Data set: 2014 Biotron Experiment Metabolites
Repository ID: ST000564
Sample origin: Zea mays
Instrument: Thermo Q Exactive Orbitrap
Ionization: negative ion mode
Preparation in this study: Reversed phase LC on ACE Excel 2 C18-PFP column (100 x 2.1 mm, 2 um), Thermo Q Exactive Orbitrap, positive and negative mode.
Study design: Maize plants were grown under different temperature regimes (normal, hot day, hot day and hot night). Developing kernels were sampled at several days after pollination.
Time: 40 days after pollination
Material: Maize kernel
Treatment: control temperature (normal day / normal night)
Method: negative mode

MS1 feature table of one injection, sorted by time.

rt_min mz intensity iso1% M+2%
1.67 308.0715 1.7e5 - -
1.67 228.0490 1.5e5 - -
1.67 337.0779 6.7e4 - -
1.67 326.0422 4.1e4 - -
1.67 414.0093 3.1e4 - -
1.68 440.0358 4.7e4 - -
1.68 458.0164 6.7e4 18 -
1.68 386.0168 3.1e4 - -
1.69 102.9485 6.0e4 - -
1.69 426.0356 4.4e4 - -
1.69 136.9096 4.2e4 - -
1.69 427.9824 3.1e4 - -
1.69 396.0450 3.0e5 15 -
1.69 464.0325 5.7e4 - -
1.70 305.0692 6.2e4 - -
1.70 359.9953 5.7e4 - -
1.70 418.0279 4.5e4 - -
1.70 820.7418 3.1e4 - -
1.70 680.2139 3.0e4 - -
1.71 390.0292 1.1e5 - -
1.71 181.0176 6.2e4 - -
1.71 166.0146 5.1e4 - -
1.71 338.0663 4.5e4 - -
1.71 111.0085 5.2e4 - -
1.71 296.0359 3.7e4 - -
1.71 112.9724 3.7e4 - -
1.72 809.7519 3.2e4 - -
1.72 679.2125 1.1e5 64 -
1.72 129.9757 6.0e4 - -
1.73 388.8738 3.5e4 - -
1.74 90.9932 5.0e4 - -
1.74 100.0036 1.4e5 - -
1.74 249.9636 3.6e4 - -
1.75 170.9442 3.9e4 - -
1.75 314.9322 6.1e4 - -
1.75 111.0085 4.7e4 - -
1.75 197.9628 3.2e4 - -
1.76 124.9835 3.9e4 - -
1.78 394.8907 6.0e4 - -
1.78 150.9826 3.6e4 - -
